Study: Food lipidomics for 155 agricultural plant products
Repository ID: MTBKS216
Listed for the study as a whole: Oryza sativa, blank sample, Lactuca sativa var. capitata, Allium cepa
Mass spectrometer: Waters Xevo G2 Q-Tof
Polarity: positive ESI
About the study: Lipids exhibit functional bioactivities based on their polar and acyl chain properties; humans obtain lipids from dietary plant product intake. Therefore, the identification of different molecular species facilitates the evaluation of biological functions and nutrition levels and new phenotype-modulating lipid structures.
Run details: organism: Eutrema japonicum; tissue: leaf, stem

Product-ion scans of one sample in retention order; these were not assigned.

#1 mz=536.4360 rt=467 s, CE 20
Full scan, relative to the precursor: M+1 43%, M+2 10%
109.0997=83%
119.0863=49%
120.0904=32%
133.0997=31%
145.1001=68%
159.1101=39%
161.1295=100%
171.1145=89%
173.1281=38%
183.1193=39%
185.1360=52%
195.1115=36%
197.1299=49%
444.3752=79%

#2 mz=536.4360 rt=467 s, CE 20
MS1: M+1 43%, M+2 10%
105.0664=30%
119.0854=68%
120.0910=32%
123.1012=49%
133.0997=25%
137.1306=100%
169.1028=21%
171.1129=42%
173.1282=22%
195.1174=21%
197.1347=26%
211.1472=21%
282.2198=24%
444.3629=43%

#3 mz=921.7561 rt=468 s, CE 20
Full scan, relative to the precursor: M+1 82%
109.0975=23%
135.1142=22%
159.1192=23%
595.4543=25%
595.4851=24%
597.4823=73%
598.4985=32%
623.5079=26%
624.5028=33%
625.5214=100%
626.5170=32%
627.5175=47%
903.7388=24%
921.7463=48%

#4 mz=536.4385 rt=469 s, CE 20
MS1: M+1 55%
109.1011=53%
119.0858=55%
147.1140=50%
157.1014=63%
158.1077=39%
171.1228=41%
173.1340=51%
193.0922=39%
197.1260=53%
211.1503=67%
215.1695=100%
235.1537=38%
267.2156=53%
444.3767=86%

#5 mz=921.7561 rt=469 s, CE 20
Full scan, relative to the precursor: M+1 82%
121.0992=21%
261.2239=19%
595.4925=21%
597.5053=35%
598.4862=26%
623.5090=30%
624.4957=19%
625.5174=100%
626.4959=23%
626.5262=27%
627.5334=74%
903.7606=27%
904.7316=23%
921.7531=28%

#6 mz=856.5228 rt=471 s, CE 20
244.0298=37%
244.0447=100%
246.0387=55%
310.0248=24%
312.0211=37%
314.2776=33%
365.0481=32%
378.0807=22%
380.0846=20%
380.1445=31%
599.5143=27%
626.6242=20%
634.5688=22%
839.6639=41%

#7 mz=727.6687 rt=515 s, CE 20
135.0730=50%
136.9691=34%
138.0967=25%
149.0998=100%
153.0972=40%
158.0818=25%
165.0873=46%
196.0421=38%
262.2250=32%
351.8445=30%
481.3924=32%

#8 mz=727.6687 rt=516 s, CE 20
149.0919=90%
149.1021=85%
165.0891=43%
167.1052=40%
403.3069=100%
431.3907=40%
634.0367=56%
669.6198=60%
670.6128=65%

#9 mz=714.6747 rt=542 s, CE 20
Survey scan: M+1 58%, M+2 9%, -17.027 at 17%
149.0942=100%
153.0871=14%
165.0889=18%
165.0980=10%
167.1045=20%
268.2683=12%
431.3518=16%
431.3828=21%
431.4022=14%
432.3892=21%
599.5087=9%
697.6401=71%
697.6664=27%
698.6546=42%

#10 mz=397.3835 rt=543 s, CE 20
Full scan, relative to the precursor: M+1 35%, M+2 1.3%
105.0716=31%
107.0857=54%
111.1188=29%
119.0868=31%
121.0969=21%
122.1114=22%
133.1017=44%
135.1119=54%
147.1147=100%
149.1244=70%
161.1339=55%
162.1341=43%
203.1814=30%
215.1891=21%

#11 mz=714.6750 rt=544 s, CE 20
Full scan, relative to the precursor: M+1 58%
149.0910=42%
149.0977=100%
150.1001=11%
165.0951=66%
167.1086=14%
420.3642=13%
431.3505=26%
431.3920=20%
432.3854=20%
599.5104=16%
697.6584=78%
698.5991=14%
698.6508=30%
699.6460=20%

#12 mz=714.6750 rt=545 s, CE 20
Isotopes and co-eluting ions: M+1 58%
149.0959=100%
150.1001=19%
153.0872=16%
165.0922=41%
166.0979=8%
167.1087=27%
431.3478=24%
431.3777=24%
431.3962=25%
697.6429=84%
697.6863=11%
698.6489=45%
699.6248=8%
699.6649=13%

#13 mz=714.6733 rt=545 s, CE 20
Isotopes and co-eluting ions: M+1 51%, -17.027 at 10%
149.0965=100%
150.1025=16%
153.0876=10%
165.0916=69%
167.1076=26%
265.2497=12%
431.3469=32%
431.3898=38%
432.3733=21%
697.6545=85%
698.6201=11%
698.6721=26%
699.6511=14%
714.6761=9%

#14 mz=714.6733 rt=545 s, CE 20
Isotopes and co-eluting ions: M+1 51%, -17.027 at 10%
149.0946=100%
150.1019=15%
165.0835=24%
165.0905=26%
167.1054=15%
431.3466=26%
431.3806=17%
431.3996=15%
432.3869=15%
697.6484=48%
697.6766=26%
698.6412=39%
698.6724=33%
699.6572=20%

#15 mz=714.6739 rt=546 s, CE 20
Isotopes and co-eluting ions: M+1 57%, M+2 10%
135.0747=14%
149.0961=100%
150.0995=12%
153.0906=9%
165.0898=32%
167.1087=9%
431.3546=19%
432.3461=10%
432.3895=8%
599.4999=10%
697.6227=17%
697.6458=39%
697.6714=47%
698.6560=24%

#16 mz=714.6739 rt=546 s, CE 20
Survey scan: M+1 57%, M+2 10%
149.0960=100%
150.0976=10%
165.0911=32%
167.1062=12%
265.2551=9%
431.3667=19%
431.3894=25%
432.4028=7%
599.4992=6%
601.5383=6%
697.6443=78%
698.6343=19%
698.6697=9%
699.6694=6%

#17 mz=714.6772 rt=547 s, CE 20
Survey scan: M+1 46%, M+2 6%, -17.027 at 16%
149.0952=100%
150.0944=11%
150.1028=8%
151.1118=8%
165.0890=19%
167.1056=9%
265.2488=11%
424.0355=17%
431.3525=19%
431.3892=25%
432.3691=11%
697.6575=50%
698.6382=20%
698.6732=9%

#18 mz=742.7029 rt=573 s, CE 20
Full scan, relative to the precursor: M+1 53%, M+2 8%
149.0969=100%
150.0976=8%
151.1159=13%
153.0929=11%
165.0805=10%
165.0982=20%
275.2794=11%
431.3803=22%
431.4050=8%
459.3567=10%
725.6776=47%
726.6597=18%
726.6870=27%
727.6912=11%

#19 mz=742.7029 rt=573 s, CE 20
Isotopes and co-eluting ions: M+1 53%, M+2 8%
109.0994=9%
135.0847=11%
149.0951=100%
150.0991=35%
153.0845=15%
153.0943=20%
165.0914=58%
293.2806=18%
305.0008=11%
431.3697=12%
431.3947=43%
459.3706=11%
725.6760=92%
726.6705=38%

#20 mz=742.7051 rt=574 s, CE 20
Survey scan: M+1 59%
125.1296=13%
149.0968=100%
149.1064=19%
150.0942=12%
153.0944=12%
165.0849=26%
165.0952=14%
167.1039=12%
167.1126=11%
293.2933=18%
432.3999=11%
459.3882=20%
725.6713=82%
726.6763=36%

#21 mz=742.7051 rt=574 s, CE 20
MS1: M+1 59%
149.0873=29%
149.0980=66%
153.0960=14%
165.0911=35%
167.1125=13%
293.2911=15%
431.3766=16%
431.3945=39%
432.3861=12%
459.3665=12%
460.3841=20%
725.6754=100%
726.6383=12%
726.6832=60%

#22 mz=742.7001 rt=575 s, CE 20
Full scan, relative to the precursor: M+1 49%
149.0971=100%
150.1009=12%
151.1080=6%
151.1176=8%
153.0904=15%
165.0837=8%
165.0920=33%
431.3918=21%
433.4067=7%
459.3798=15%
725.6721=85%
726.6342=20%
726.6841=36%
727.6693=9%

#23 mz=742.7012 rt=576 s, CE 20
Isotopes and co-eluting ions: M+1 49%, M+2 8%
149.0930=44%
149.1010=60%
151.1149=22%
153.0915=17%
165.0809=11%
165.0915=34%
167.1064=27%
431.3940=12%
432.3889=17%
459.3727=35%
487.9741=14%
725.6841=100%
726.6753=67%
727.6640=11%

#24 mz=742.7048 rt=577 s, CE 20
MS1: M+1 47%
125.1314=6%
135.0852=7%
149.0976=100%
150.0994=13%
165.0942=14%
167.1060=19%
293.2833=20%
431.3688=8%
431.3861=25%
497.3813=7%
725.6695=89%
726.6672=31%
726.6953=28%
727.6884=7%

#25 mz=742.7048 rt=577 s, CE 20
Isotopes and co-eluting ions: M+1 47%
135.0869=11%
149.0940=56%
149.1013=70%
153.0931=12%
165.0864=19%
165.0964=31%
166.0911=13%
167.1110=22%
431.3836=37%
447.3905=19%
459.3834=28%
725.6389=16%
725.6781=100%
726.6865=72%

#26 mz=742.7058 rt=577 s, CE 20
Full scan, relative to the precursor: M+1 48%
135.0851=8%
149.0967=100%
150.0995=5%
153.0847=21%
165.0914=25%
166.1026=7%
167.0969=21%
167.1107=16%
294.2877=8%
431.3805=27%
459.3893=10%
725.6845=58%
726.5751=5%
726.6727=21%

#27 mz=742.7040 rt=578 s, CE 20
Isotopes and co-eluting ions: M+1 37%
135.0848=12%
149.0969=88%
150.0960=16%
153.0935=13%
165.0900=31%
166.0984=7%
167.1090=13%
290.9691=8%
431.3928=16%
432.4008=12%
459.3668=15%
460.4034=8%
725.6631=100%
726.6805=64%

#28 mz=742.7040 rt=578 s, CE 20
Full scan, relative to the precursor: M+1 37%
149.0972=100%
165.0963=16%
167.1019=11%
167.1115=9%
293.2804=11%
431.3809=37%
431.3964=13%
432.3916=16%
459.3850=25%
460.3761=16%
725.6831=88%
726.6588=21%
726.7128=33%
727.6785=17%

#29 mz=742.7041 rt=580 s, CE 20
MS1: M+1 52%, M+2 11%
149.0966=100%
151.1166=13%
153.0932=10%
165.0864=23%
165.0983=25%
167.1100=7%
293.2890=10%
347.2569=9%
431.3845=46%
432.3776=8%
459.3810=15%
459.3997=12%
725.6865=85%
726.6849=36%
